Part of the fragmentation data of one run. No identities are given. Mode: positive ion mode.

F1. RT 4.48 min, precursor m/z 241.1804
91.053 8.8 | 105.033 59.5 | 107.083 15.9 | 114.096 7.0 | 125.094 12.2
143.102 10.4 | 147.119 8.5 | 163.073 100.0 | 164.078 29.3 | 199.163 7.3
219.108 7.3 | 221.110 7.6 | 227.054 7.3 | 232.069 8.2

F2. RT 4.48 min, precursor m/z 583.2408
121.097 9.6 | 133.084 8.8 | 191.079 7.5 | 210.117 7.2 | 235.165 7.2
249.182 9.8 | 343.150 7.2 | 349.694 8.0 | 473.288 9.3 | 523.212 13.2
551.331 9.0 | 581.286 14.2 | 581.346 16.8 | 583.236 100.0

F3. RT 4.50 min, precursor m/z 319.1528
102.041 8.1 | 111.046 14.7 | 113.092 9.5 | 132.090 9.8 | 177.095 8.4
190.121 8.4 | 201.129 9.8 | 226.075 9.1 | 263.162 8.4 | 275.111 8.4
285.214 9.8 | 290.143 8.4 | 302.210 13.7 | 319.149 100.0

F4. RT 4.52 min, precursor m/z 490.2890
145.067 11.5 | 147.045 36.8 | 191.070 17.2 | 227.127 45.8 | 233.120 11.7
235.099 12.1 | 245.138 26.8 | 261.105 10.9 | 299.144 17.4 | 365.197 100.0
366.199 28.3 | 367.208 13.2 | 469.242 35.7 | 470.244 21.5

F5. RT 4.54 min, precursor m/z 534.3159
147.047 60.7 | 187.145 12.4 | 191.072 34.4 | 253.118 13.6 | 261.103 10.3
279.126 11.8 | 337.102 14.2 | 367.176 12.1 | 401.213 12.4 | 409.223 100.0
410.228 30.5 | 411.220 10.6 | 515.289 11.5 | 534.312 10.6

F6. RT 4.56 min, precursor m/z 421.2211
95.083 10.9 | 123.043 15.7 | 217.138 10.6 | 233.114 12.8 | 243.159 15.0
261.107 14.6 | 311.213 17.9 | 331.175 10.9 | 385.255 20.4 | 386.261 12.4
403.269 11.7 | 419.237 24.8 | 419.273 18.6 | 421.217 100.0

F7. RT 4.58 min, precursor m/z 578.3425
103.021 15.0 | 147.046 50.9 | 189.089 15.6 | 191.073 22.1 | 235.100 27.3
261.107 24.4 | 321.170 16.2 | 337.101 56.8 | 338.105 23.8 | 381.192 25.0
441.209 14.4 | 442.208 18.5 | 453.249 100.0 | 454.246 42.1

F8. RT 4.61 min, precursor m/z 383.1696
105.070 10.7 | 140.081 10.0 | 173.102 12.5 | 182.048 9.6 | 245.188 9.3
264.129 10.0 | 299.231 8.9 | 301.163 12.5 | 323.140 29.5 | 344.177 9.3
347.257 13.9 | 349.244 9.3 | 381.211 18.9 | 383.164 100.0

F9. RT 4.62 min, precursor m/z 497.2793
102.067 10.4 | 155.110 14.6 | 165.093 9.4 | 211.089 9.7 | 211.150 13.6
218.925 9.1 | 261.110 100.0 | 262.109 19.4 | 307.189 10.4 | 459.277 9.4
465.277 11.3 | 494.247 12.0 | 495.250 18.4 | 495.300 12.6

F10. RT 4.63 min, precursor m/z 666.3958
101.058 17.8 | 141.065 20.2 | 151.076 22.9 | 169.098 17.4 | 235.101 22.5
279.131 17.0 | 337.098 17.4 | 347.223 20.9 | 365.137 22.1 | 500.264 17.8
541.299 67.2 | 542.302 18.6 | 663.410 16.6 | 666.387 100.0

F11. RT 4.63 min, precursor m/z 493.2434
243.175 5.1 | 249.118 5.1 | 255.145 5.1 | 273.166 14.8 | 281.691 5.3
369.201 5.8 | 401.215 23.2 | 402.217 6.2 | 457.248 6.8 | 473.272 11.1
473.354 5.8 | 475.311 6.0 | 491.265 14.6 | 493.237 100.0

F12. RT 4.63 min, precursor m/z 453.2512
108.054 28.9 | 141.086 27.8 | 199.095 28.9 | 227.254 26.7 | 228.129 61.1
239.161 26.7 | 261.103 48.9 | 265.119 27.8 | 273.063 34.5 | 275.169 28.9
280.162 30.0 | 391.302 26.7 | 419.282 32.2 | 451.269 100.0

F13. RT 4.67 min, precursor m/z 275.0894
97.063 7.6 | 103.056 4.9 | 105.033 16.0 | 151.112 5.4 | 152.118 5.7
163.084 7.9 | 163.145 6.4 | 165.027 5.7 | 205.096 6.4 | 205.153 5.4
239.170 6.2 | 258.076 5.7 | 266.136 5.2 | 275.087 100.0

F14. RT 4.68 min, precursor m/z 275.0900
99.041 10.6 | 105.031 15.2 | 105.070 11.4 | 122.050 7.0 | 125.057 5.9
147.111 5.9 | 185.131 5.9 | 238.154 6.2 | 239.164 7.2 | 242.165 5.9
245.124 6.5 | 249.126 5.9 | 254.296 6.5 | 275.088 100.0

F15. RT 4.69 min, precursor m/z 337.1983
126.927 11.0 | 161.092 9.9 | 165.093 9.2 | 183.028 9.9 | 199.149 9.2
225.024 9.9 | 263.128 10.6 | 265.095 8.9 | 316.278 22.3 | 322.203 9.6
324.813 9.2 | 335.216 59.6 | 335.294 18.1 | 337.198 100.0

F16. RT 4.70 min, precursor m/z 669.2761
111.080 7.1 | 129.068 6.4 | 130.077 6.3 | 141.070 9.3 | 143.085 13.0
169.101 17.4 | 170.103 6.8 | 227.144 7.6 | 280.271 7.6 | 316.280 9.5
666.426 7.6 | 667.254 6.3 | 667.425 6.1 | 669.272 100.0

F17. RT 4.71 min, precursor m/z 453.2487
98.104 4.1 | 107.085 6.8 | 113.060 5.1 | 119.083 5.9 | 120.094 4.1
135.080 4.4 | 183.102 4.8 | 227.126 13.2 | 322.192 4.3 | 391.252 4.6
425.163 4.9 | 437.188 5.9 | 451.267 8.2 | 453.244 100.0

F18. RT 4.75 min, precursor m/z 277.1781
105.033 6.0 | 108.087 6.2 | 121.100 6.0 | 123.115 5.7 | 135.119 6.5
159.114 7.0 | 199.140 5.7 | 201.126 6.2 | 217.084 6.0 | 234.191 6.0
251.202 5.7 | 260.170 5.7 | 275.090 5.7 | 277.176 100.0

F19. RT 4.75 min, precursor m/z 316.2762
105.032 41.0 | 112.071 7.4 | 131.080 7.4 | 149.058 100.0 | 150.062 22.8
171.125 8.0 | 174.060 7.7 | 177.090 25.9 | 189.114 7.7 | 203.141 8.0
223.176 10.2 | 250.248 7.4 | 279.194 13.0 | 280.262 18.8

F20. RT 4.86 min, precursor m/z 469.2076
97.067 3.0 | 105.070 5.2 | 119.086 7.0 | 125.095 2.5 | 147.116 4.7
207.141 2.5 | 261.108 3.5 | 313.205 2.8 | 353.227 2.8 | 409.184 14.0
410.179 5.1 | 433.260 3.5 | 435.271 4.5 | 469.203 100.0

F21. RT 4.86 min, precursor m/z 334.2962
93.070 18.7 | 95.075 16.9 | 105.033 37.4 | 121.033 15.7 | 123.042 15.7
149.059 100.0 | 150.063 27.1 | 155.105 28.9 | 169.089 15.7 | 223.094 22.9
229.050 16.3 | 288.239 16.3 | 316.282 30.1 | 332.310 52.4

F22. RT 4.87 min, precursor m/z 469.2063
105.067 5.9 | 119.086 4.9 | 121.102 4.8 | 135.045 2.8 | 147.116 3.2
183.138 3.1 | 205.084 4.2 | 233.083 3.2 | 261.108 10.3 | 295.190 4.3
409.183 14.7 | 435.236 2.7 | 467.264 2.8 | 469.203 100.0

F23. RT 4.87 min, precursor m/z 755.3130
105.069 6.8 | 129.069 6.3 | 135.078 8.7 | 141.071 6.3 | 145.101 8.2
193.117 6.4 | 196.120 8.2 | 211.146 6.1 | 221.127 5.9 | 227.130 6.1
365.134 7.1 | 395.175 6.8 | 753.409 6.9 | 755.309 100.0

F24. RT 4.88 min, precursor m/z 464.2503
105.070 14.4 | 119.086 26.3 | 147.117 100.0 | 148.118 12.6 | 149.124 10.5
189.089 9.4 | 195.076 9.4 | 207.134 29.2 | 306.183 11.2 | 322.117 9.7
327.178 15.9 | 371.207 10.1 | 387.200 89.9 | 389.154 10.1

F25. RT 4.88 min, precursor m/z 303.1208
107.083 47.4 | 148.048 30.5 | 165.088 44.2 | 216.084 28.4 | 256.266 71.6
265.219 37.9 | 267.191 45.3 | 268.263 98.9 | 271.141 29.5 | 283.155 29.5
285.270 33.7 | 286.270 100.0 | 287.278 35.8 | 303.119 81.1

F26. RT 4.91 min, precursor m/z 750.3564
95.049 40.9 | 123.077 56.3 | 141.068 40.9 | 195.115 50.0 | 253.157 54.5
313.177 99.1 | 373.202 53.6 | 391.214 40.0 | 413.196 39.1 | 553.262 56.3
613.282 77.3 | 614.295 69.1 | 673.300 51.8 | 750.354 100.0

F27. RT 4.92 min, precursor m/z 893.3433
123.075 16.7 | 129.069 17.5 | 137.056 48.0 | 145.027 17.5 | 177.054 100.0
178.056 25.6 | 203.102 15.4 | 205.050 26.4 | 219.134 13.8 | 293.073 14.2
337.103 15.4 | 346.198 17.5 | 355.115 23.6 | 367.166 13.8

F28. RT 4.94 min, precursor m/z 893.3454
131.087 15.3 | 137.061 20.2 | 145.028 35.5 | 159.120 13.4 | 177.053 100.0
178.055 16.9 | 184.073 12.4 | 201.055 12.4 | 203.105 10.7 | 247.056 12.7
287.164 13.4 | 363.158 16.0 | 381.164 13.0 | 487.213 13.7

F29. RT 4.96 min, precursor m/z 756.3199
105.069 24.0 | 125.057 20.2 | 131.088 21.1 | 189.086 20.2 | 195.116 26.4
263.160 20.7 | 314.188 16.8 | 395.175 34.6 | 447.268 21.1 | 455.204 25.0
625.315 17.8 | 753.349 19.2 | 754.439 19.7 | 756.313 100.0

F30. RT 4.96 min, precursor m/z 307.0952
105.033 7.8 | 125.096 9.3 | 153.091 10.2 | 165.131 7.8 | 191.076 8.1
245.064 11.3 | 261.187 8.1 | 263.202 9.6 | 271.172 10.2 | 273.166 9.9
289.177 13.4 | 291.191 16.6 | 305.169 9.3 | 307.093 100.0

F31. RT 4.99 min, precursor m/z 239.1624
101.058 5.6 | 105.032 36.1 | 106.036 13.0 | 111.039 6.1 | 122.032 5.6
123.042 6.1 | 155.973 5.6 | 156.042 5.6 | 163.074 100.0 | 164.077 6.4
178.995 5.3 | 196.141 5.9 | 214.055 6.4 | 239.161 57.3

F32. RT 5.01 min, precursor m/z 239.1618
78.896 6.7 | 95.082 6.4 | 99.039 6.4 | 105.032 31.8 | 106.033 12.5
109.102 6.7 | 123.080 6.4 | 138.095 6.4 | 159.117 6.1 | 163.073 100.0
164.080 9.9 | 166.119 7.9 | 217.117 7.3 | 239.161 23.9

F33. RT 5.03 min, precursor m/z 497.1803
95.087 9.8 | 101.060 13.8 | 119.088 8.0 | 171.117 8.0 | 183.130 11.0
191.120 8.3 | 261.106 46.3 | 262.114 18.1 | 289.126 8.3 | 325.702 8.3
445.289 12.9 | 463.295 16.9 | 495.274 17.2 | 497.176 100.0

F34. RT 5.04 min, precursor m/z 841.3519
123.081 10.1 | 131.086 9.3 | 141.068 10.4 | 155.076 12.1 | 179.083 9.6
199.115 13.2 | 221.131 11.3 | 222.133 14.1 | 279.175 10.4 | 354.204 12.4
541.240 10.4 | 576.224 10.7 | 662.274 10.4 | 841.345 100.0

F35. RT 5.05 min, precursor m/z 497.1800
143.083 2.0 | 261.109 10.2 | 262.114 3.4 | 298.684 2.0 | 324.158 2.0
361.164 2.1 | 395.293 2.1 | 445.302 2.3 | 461.284 2.6 | 477.304 2.1
479.301 3.2 | 495.249 2.5 | 495.284 2.3 | 497.178 100.0

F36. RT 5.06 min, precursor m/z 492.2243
105.031 72.7 | 117.091 60.6 | 118.094 15.4 | 149.022 9.1 | 149.058 100.0
150.024 12.7 | 150.067 21.5 | 151.061 10.2 | 193.046 9.6 | 193.084 41.0
194.085 14.1 | 265.108 14.9 | 341.101 36.9 | 342.107 14.9

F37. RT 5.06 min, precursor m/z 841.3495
91.055 5.7 | 105.069 5.1 | 135.080 5.3 | 149.098 5.2 | 157.096 5.3
167.084 7.4 | 175.079 5.2 | 175.111 7.1 | 179.083 5.8 | 286.275 6.1
361.168 5.6 | 541.239 9.2 | 838.410 5.9 | 841.345 100.0

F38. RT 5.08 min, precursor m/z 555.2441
117.069 9.0 | 129.066 5.9 | 131.084 16.2 | 132.092 5.9 | 145.099 7.0
227.125 10.3 | 293.206 7.1 | 317.169 7.5 | 517.313 8.3 | 521.340 6.4
537.337 7.5 | 553.305 10.1 | 553.326 11.0 | 555.240 100.0

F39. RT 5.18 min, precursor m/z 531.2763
119.084 100.0 | 120.087 15.2 | 133.063 31.4 | 135.079 11.8 | 145.102 9.1
193.118 8.7 | 263.126 15.2 | 264.132 9.1 | 307.115 10.2 | 397.202 8.3
398.195 11.8 | 411.180 15.0 | 477.321 8.3 | 531.275 40.3

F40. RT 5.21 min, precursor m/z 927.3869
105.067 4.9 | 117.069 5.4 | 129.070 5.2 | 131.085 11.8 | 165.070 5.0
305.188 5.3 | 507.235 7.3 | 567.252 6.3 | 687.285 8.0 | 923.012 26.0
924.009 9.3 | 925.367 5.4 | 925.561 6.1 | 927.383 100.0

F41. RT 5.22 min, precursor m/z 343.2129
105.031 43.7 | 106.037 7.5 | 109.100 8.5 | 163.074 100.0 | 164.079 10.4
171.102 7.3 | 189.110 6.8 | 191.148 6.4 | 278.281 7.9 | 308.294 48.2
309.300 14.3 | 322.678 5.4 | 326.304 10.3 | 341.200 6.4

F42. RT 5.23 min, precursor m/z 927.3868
105.068 10.3 | 129.070 6.2 | 131.087 5.5 | 191.083 5.8 | 247.150 6.3
305.189 11.5 | 344.314 6.3 | 365.209 7.1 | 567.254 7.9 | 627.273 8.3
678.976 5.3 | 923.015 17.0 | 924.024 9.2 | 927.382 100.0

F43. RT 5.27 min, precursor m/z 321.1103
105.033 5.4 | 122.065 5.4 | 123.115 6.3 | 129.073 5.7 | 131.094 6.6
145.101 8.4 | 191.137 7.2 | 220.107 5.7 | 222.108 5.7 | 231.210 9.1
235.172 5.7 | 259.170 6.3 | 305.070 8.1 | 321.109 100.0

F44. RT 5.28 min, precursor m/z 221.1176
105.033 100.0 | 106.037 20.1 | 111.080 4.6 | 127.113 4.6 | 145.100 8.1
147.116 4.6 | 160.992 7.9 | 163.075 69.3 | 164.080 8.3 | 173.115 4.8
185.078 5.1 | 203.184 4.6 | 214.125 5.5 | 215.021 5.3

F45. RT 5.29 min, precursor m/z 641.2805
105.070 4.5 | 117.069 5.1 | 129.068 7.1 | 135.079 4.7 | 143.082 4.0
144.085 4.6 | 157.096 4.1 | 199.148 4.5 | 205.122 5.2 | 561.283 4.1
638.320 4.6 | 638.367 4.0 | 639.314 6.1 | 641.278 100.0

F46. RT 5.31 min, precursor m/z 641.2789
105.069 9.0 | 131.086 9.2 | 133.098 7.8 | 145.099 9.6 | 157.101 9.8
199.147 12.6 | 279.155 6.8 | 282.278 10.0 | 325.236 7.6 | 365.140 6.6
405.217 10.8 | 638.336 8.6 | 639.379 8.6 | 641.275 100.0

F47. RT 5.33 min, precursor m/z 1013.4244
107.048 9.9 | 117.068 12.5 | 119.082 11.2 | 245.131 17.0 | 270.137 12.8
282.274 12.2 | 313.210 11.9 | 331.202 17.0 | 391.229 10.6 | 593.266 11.9
691.338 10.3 | 713.313 16.3 | 1011.395 10.9 | 1013.421 100.0

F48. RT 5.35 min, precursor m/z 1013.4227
131.087 13.1 | 143.084 10.5 | 155.084 8.8 | 181.100 10.1 | 208.121 7.7
231.110 8.2 | 243.113 7.9 | 392.226 7.9 | 653.289 7.9 | 713.318 8.8
714.311 8.2 | 773.333 14.6 | 833.358 9.1 | 1013.415 100.0

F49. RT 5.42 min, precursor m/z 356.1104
105.033 15.9 | 129.050 3.4 | 148.955 3.1 | 149.058 100.0 | 149.085 3.0
163.033 3.0 | 163.084 3.3 | 215.025 4.0 | 266.120 3.5 | 281.198 3.1
336.129 3.1 | 340.264 3.4 | 354.090 3.1 | 356.108 16.4

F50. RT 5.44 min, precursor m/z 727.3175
105.072 5.4 | 119.084 5.8 | 133.100 5.8 | 143.088 4.6 | 145.099 6.0
157.095 4.5 | 225.165 5.3 | 226.161 4.9 | 337.103 7.9 | 346.204 4.6
411.235 22.0 | 491.254 4.4 | 646.306 5.6 | 727.314 100.0

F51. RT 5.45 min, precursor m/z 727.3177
105.069 4.0 | 117.069 4.1 | 155.086 4.6 | 225.164 5.2 | 286.187 3.3
337.103 8.4 | 345.201 3.3 | 346.205 3.5 | 347.207 4.4 | 411.233 17.4
412.239 6.9 | 487.232 3.7 | 725.384 3.5 | 727.314 100.0

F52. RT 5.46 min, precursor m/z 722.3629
117.071 14.9 | 129.069 21.6 | 141.069 17.8 | 155.084 18.7 | 169.101 14.3
225.160 42.5 | 285.184 25.1 | 345.204 58.4 | 405.224 26.3 | 406.229 15.6
645.308 100.0 | 646.318 36.5 | 647.316 17.8 | 722.353 49.5

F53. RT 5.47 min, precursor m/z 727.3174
129.068 7.9 | 145.101 6.1 | 149.059 8.6 | 155.086 9.8 | 156.091 7.2
169.099 7.6 | 184.118 7.6 | 197.131 6.1 | 225.161 15.7 | 226.173 6.1
285.189 7.7 | 337.105 9.8 | 725.411 6.1 | 727.316 100.0

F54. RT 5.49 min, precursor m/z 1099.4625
131.080 6.0 | 155.085 8.6 | 195.116 6.1 | 417.239 13.3 | 619.284 6.9
739.332 8.6 | 799.347 9.0 | 859.376 8.4 | 919.390 9.0 | 920.407 6.2
979.418 6.9 | 980.421 6.0 | 1096.509 6.9 | 1099.456 100.0

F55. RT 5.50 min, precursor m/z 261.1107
108.048 3.8 | 130.078 3.8 | 147.119 3.3 | 160.051 4.6 | 187.145 3.9
199.065 3.8 | 201.171 3.4 | 203.177 5.6 | 218.103 4.3 | 218.126 3.8
229.112 3.6 | 245.082 3.4 | 259.282 10.3 | 261.108 100.0

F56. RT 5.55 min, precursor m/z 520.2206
99.043 11.7 | 105.032 38.8 | 124.999 17.8 | 145.098 10.9 | 149.058 100.0
163.075 17.2 | 184.070 41.3 | 193.084 48.1 | 293.100 88.8 | 294.100 15.0
299.152 12.3 | 337.127 30.9 | 503.327 13.1 | 517.298 10.7

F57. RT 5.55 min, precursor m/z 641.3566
97.100 20.1 | 125.096 19.2 | 163.109 19.2 | 209.110 19.2 | 227.128 95.3
245.151 20.5 | 397.221 52.1 | 398.225 25.6 | 415.230 50.4 | 453.247 100.0
454.248 26.5 | 623.343 73.5 | 624.347 52.6 | 625.366 20.5

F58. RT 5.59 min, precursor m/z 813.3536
117.067 7.1 | 130.072 8.5 | 131.084 7.6 | 137.097 6.8 | 155.081 7.4
195.113 6.3 | 251.174 12.7 | 432.250 8.9 | 453.224 7.4 | 573.276 7.6
733.352 7.0 | 809.412 8.4 | 811.439 7.0 | 813.351 100.0

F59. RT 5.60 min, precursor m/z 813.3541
91.053 7.2 | 117.070 6.0 | 129.067 5.5 | 131.084 6.5 | 196.126 4.3
251.178 14.1 | 252.182 6.0 | 311.198 4.4 | 393.196 5.9 | 394.208 4.8
453.228 5.2 | 513.244 6.7 | 809.401 6.7 | 813.350 100.0

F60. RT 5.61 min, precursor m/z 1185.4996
765.338 15.1 | 825.368 16.6 | 826.370 9.9 | 885.394 22.9 | 886.386 15.2
945.415 16.2 | 946.407 16.6 | 1005.423 12.2 | 1006.436 11.4 | 1065.449 19.4
1066.459 11.6 | 1125.473 9.3 | 1180.520 9.1 | 1185.489 100.0

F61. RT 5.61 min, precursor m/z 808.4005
91.053 14.9 | 119.085 15.3 | 128.057 15.3 | 183.114 24.7 | 184.123 15.6
223.141 21.8 | 251.178 29.1 | 311.204 19.6 | 371.221 40.0 | 431.242 30.5
633.272 15.3 | 731.349 100.0 | 732.353 30.2 | 808.394 54.5

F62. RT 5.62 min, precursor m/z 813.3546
93.070 4.7 | 117.068 4.2 | 129.068 4.2 | 133.100 5.0 | 143.103 4.5
151.073 4.3 | 197.132 7.1 | 251.179 7.8 | 252.183 4.8 | 311.196 9.7
454.228 4.6 | 633.285 4.6 | 732.347 4.3 | 813.350 100.0

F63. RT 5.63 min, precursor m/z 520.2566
105.033 26.3 | 117.089 13.5 | 149.021 12.2 | 163.074 100.0 | 164.079 12.4
209.119 10.9 | 221.114 13.5 | 227.126 8.8 | 265.107 7.6 | 323.151 13.7
503.231 7.2 | 503.343 7.2 | 507.500 7.4 | 517.280 7.4

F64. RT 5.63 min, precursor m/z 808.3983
105.069 31.8 | 117.069 22.9 | 119.084 20.6 | 145.100 18.8 | 167.084 25.1
169.101 17.9 | 209.129 17.5 | 251.175 30.5 | 431.238 35.9 | 491.271 18.4
491.306 28.7 | 731.346 83.0 | 732.346 78.0 | 808.398 100.0

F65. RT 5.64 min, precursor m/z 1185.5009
563.304 10.7 | 765.339 10.1 | 885.388 11.7 | 886.395 8.6 | 945.410 10.2
946.407 16.1 | 1005.426 10.6 | 1065.448 14.1 | 1066.460 14.1 | 1125.475 11.8
1126.469 12.1 | 1181.545 8.2 | 1182.539 8.3 | 1185.491 100.0

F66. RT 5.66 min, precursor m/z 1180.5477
117.072 19.1 | 209.128 16.5 | 245.128 18.7 | 247.145 19.1 | 259.149 18.0
287.181 19.5 | 401.253 22.1 | 503.279 47.9 | 885.388 20.6 | 945.407 27.7
1005.423 22.5 | 1065.441 25.1 | 1125.468 26.6 | 1180.535 100.0

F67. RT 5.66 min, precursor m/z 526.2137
105.066 12.6 | 115.056 12.1 | 165.001 10.9 | 187.080 11.3 | 209.159 13.8
261.102 17.4 | 274.148 12.1 | 291.195 10.9 | 295.182 17.0 | 410.135 17.8
465.724 10.9 | 517.737 11.3 | 523.317 14.2 | 526.211 100.0

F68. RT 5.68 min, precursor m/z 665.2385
127.075 5.3 | 133.098 5.8 | 139.071 6.0 | 153.093 5.3 | 247.094 5.5
327.232 6.0 | 337.104 61.6 | 338.105 9.8 | 351.119 100.0 | 352.121 29.2
353.122 7.0 | 360.148 5.5 | 365.135 10.9 | 663.306 6.4

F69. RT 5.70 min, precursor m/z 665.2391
123.082 10.0 | 143.105 8.2 | 149.095 7.6 | 165.121 7.8 | 327.193 7.4
337.103 82.7 | 338.106 35.4 | 339.111 10.6 | 351.118 100.0 | 352.122 32.3
353.125 11.9 | 456.288 6.5 | 662.396 10.2 | 663.336 7.6

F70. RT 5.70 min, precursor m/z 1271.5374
193.096 10.7 | 589.310 13.3 | 911.404 12.2 | 971.416 11.4 | 1033.462 12.8
1091.467 22.6 | 1092.469 11.6 | 1151.485 20.2 | 1152.501 12.1 | 1211.515 15.0
1212.519 17.2 | 1267.583 17.4 | 1269.585 12.2 | 1271.528 100.0

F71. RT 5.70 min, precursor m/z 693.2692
113.054 4.6 | 145.104 8.3 | 234.121 4.8 | 273.161 5.1 | 351.118 61.6
352.121 12.1 | 365.133 100.0 | 366.140 20.4 | 463.333 4.9 | 655.420 4.8
673.392 5.9 | 677.449 6.8 | 678.439 5.4 | 690.452 5.6

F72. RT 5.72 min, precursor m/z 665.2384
147.079 3.8 | 159.082 4.7 | 202.080 4.6 | 207.068 4.3 | 263.207 4.3
337.103 82.7 | 338.107 35.9 | 339.106 6.0 | 351.119 100.0 | 352.123 22.5
366.135 4.1 | 663.272 4.6 | 663.333 6.0 | 663.400 6.3

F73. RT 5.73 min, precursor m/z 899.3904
117.067 4.3 | 129.070 4.7 | 167.081 5.5 | 277.193 5.2 | 337.216 11.3
419.217 4.3 | 479.238 5.1 | 599.287 5.8 | 659.302 9.6 | 818.391 5.8
819.395 4.8 | 895.455 7.4 | 897.362 7.4 | 899.387 100.0

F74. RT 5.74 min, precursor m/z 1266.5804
181.097 19.2 | 193.100 13.7 | 207.115 12.7 | 209.128 14.7 | 589.322 19.4
971.418 19.7 | 1031.437 19.0 | 1091.462 20.2 | 1092.470 19.2 | 1151.491 27.9
1152.498 29.2 | 1211.498 20.7 | 1212.506 17.0 | 1266.576 100.0

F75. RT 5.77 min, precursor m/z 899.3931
119.084 9.6 | 131.082 7.1 | 145.104 7.5 | 157.100 8.1 | 200.154 7.6
223.141 6.5 | 277.194 8.4 | 337.215 11.5 | 480.236 7.0 | 539.259 9.2
557.293 7.6 | 849.352 7.0 | 897.359 8.8 | 899.387 100.0

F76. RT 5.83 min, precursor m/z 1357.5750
555.316 5.6 | 1058.474 4.7 | 1117.478 7.8 | 1177.499 10.2 | 1178.502 5.9
1237.516 10.7 | 1238.524 13.3 | 1239.537 6.2 | 1297.546 18.5 | 1298.542 11.3
1352.614 5.3 | 1353.614 6.3 | 1354.618 5.9 | 1357.565 100.0

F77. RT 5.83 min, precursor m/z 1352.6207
129.067 47.7 | 259.144 39.8 | 355.206 41.4 | 435.273 32.8 | 495.287 49.2
615.330 59.4 | 675.349 34.4 | 997.430 35.9 | 1177.512 34.4 | 1237.524 95.3
1238.516 50.0 | 1297.554 93.8 | 1298.543 53.9 | 1352.608 100.0

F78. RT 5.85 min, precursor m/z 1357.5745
555.312 5.8 | 1057.460 7.0 | 1117.484 6.3 | 1177.500 16.0 | 1178.508 7.3
1237.525 17.3 | 1238.536 12.6 | 1297.544 27.4 | 1298.548 13.4 | 1299.559 9.2
1300.539 6.0 | 1353.619 6.7 | 1355.633 6.1 | 1357.564 100.0

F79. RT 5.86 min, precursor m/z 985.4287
191.084 4.9 | 197.130 5.0 | 225.163 6.9 | 227.141 5.0 | 233.129 4.5
363.228 6.0 | 423.246 4.9 | 565.281 9.3 | 566.283 5.0 | 685.318 7.0
745.340 7.8 | 746.337 4.6 | 904.452 7.1 | 985.422 100.0

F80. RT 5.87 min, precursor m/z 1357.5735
675.347 9.3 | 937.412 5.9 | 1057.472 10.3 | 1117.467 6.8 | 1177.500 14.1
1178.495 9.6 | 1178.543 8.9 | 1237.525 18.7 | 1238.523 7.7 | 1297.545 28.8
1298.552 17.9 | 1299.563 6.6 | 1353.614 7.1 | 1357.566 100.0

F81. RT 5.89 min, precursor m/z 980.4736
121.100 33.5 | 143.084 21.9 | 169.099 24.4 | 183.117 25.0 | 219.117 21.9
233.131 21.9 | 235.144 24.4 | 236.147 24.4 | 303.209 25.6 | 625.302 27.4
844.415 25.6 | 903.418 59.8 | 904.422 33.5 | 980.479 100.0

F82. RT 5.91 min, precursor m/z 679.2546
131.085 3.1 | 196.116 3.2 | 227.130 3.5 | 335.192 5.2 | 337.103 100.0
338.106 18.2 | 339.109 4.6 | 341.203 3.2 | 365.134 72.8 | 366.137 13.4
367.143 2.7 | 501.237 3.1 | 646.370 2.9 | 677.333 7.5

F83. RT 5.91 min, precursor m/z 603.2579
105.037 13.1 | 109.099 5.2 | 221.155 4.7 | 257.158 4.9 | 259.091 7.9
260.093 6.6 | 261.108 100.0 | 262.112 21.3 | 271.112 6.3 | 287.164 5.4
365.135 69.9 | 366.139 11.9 | 567.314 6.3 | 571.367 7.2

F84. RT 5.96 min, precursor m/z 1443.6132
1083.499 9.3 | 1143.493 10.8 | 1203.520 13.5 | 1263.543 9.1 | 1264.547 10.3
1323.562 17.5 | 1324.566 9.9 | 1325.573 10.3 | 1383.592 24.7 | 1384.586 29.6
1385.592 14.5 | 1439.661 9.9 | 1440.654 10.1 | 1443.601 100.0

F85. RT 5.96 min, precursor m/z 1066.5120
119.082 19.8 | 167.086 16.3 | 193.102 18.8 | 247.149 16.9 | 273.162 18.5
329.226 16.0 | 389.244 26.8 | 449.267 15.0 | 651.321 16.0 | 771.360 20.4
989.462 24.0 | 990.461 15.3 | 1064.602 15.0 | 1066.502 100.0

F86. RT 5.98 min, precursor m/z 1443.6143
257.132 7.9 | 702.363 6.8 | 1143.492 7.3 | 1263.553 16.7 | 1323.554 15.8
1324.560 14.5 | 1325.557 8.1 | 1383.576 36.3 | 1384.589 21.4 | 1385.589 12.4
1439.663 8.5 | 1440.650 11.3 | 1441.645 8.6 | 1443.600 100.0

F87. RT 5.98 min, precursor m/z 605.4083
233.190 11.6 | 261.109 27.8 | 262.112 9.6 | 337.100 39.4 | 338.113 9.1
347.184 10.2 | 365.134 100.0 | 366.142 15.4 | 401.229 9.6 | 424.790 8.8
451.235 10.5 | 489.260 8.3 | 526.998 8.3 | 605.403 98.9

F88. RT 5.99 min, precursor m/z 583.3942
121.064 13.4 | 133.085 13.8 | 147.087 10.7 | 233.194 25.3 | 267.156 17.0
278.221 15.0 | 399.217 19.8 | 451.236 13.4 | 518.819 10.7 | 574.880 26.5
575.380 15.8 | 577.360 14.6 | 580.363 11.1 | 583.390 100.0

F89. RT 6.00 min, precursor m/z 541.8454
121.063 17.2 | 221.137 15.8 | 227.130 9.8 | 233.190 9.1 | 407.204 10.0
509.994 9.6 | 522.321 9.3 | 530.851 21.7 | 531.358 21.7 | 531.857 11.4
533.327 14.7 | 539.365 81.8 | 539.864 41.7 | 541.841 100.0

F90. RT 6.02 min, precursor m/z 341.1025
105.033 33.6 | 131.075 4.2 | 133.074 4.1 | 149.058 7.5 | 163.074 100.0
163.106 3.9 | 164.078 10.3 | 175.148 4.2 | 177.034 4.4 | 193.085 8.0
273.059 5.4 | 332.193 4.2 | 338.102 6.2 | 339.104 6.5

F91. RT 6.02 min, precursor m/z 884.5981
125.064 7.6 | 135.119 4.9 | 145.102 4.3 | 205.096 5.6 | 221.134 5.1
233.192 11.8 | 401.264 5.1 | 438.424 5.4 | 612.318 4.6 | 624.688 4.4
649.386 5.1 | 867.568 6.1 | 882.557 4.9 | 884.593 100.0

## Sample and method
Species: Homo sapiens
Instrument: maXis
Preparation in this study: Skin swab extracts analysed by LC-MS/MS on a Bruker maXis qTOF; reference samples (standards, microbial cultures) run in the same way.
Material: skin swab
Title: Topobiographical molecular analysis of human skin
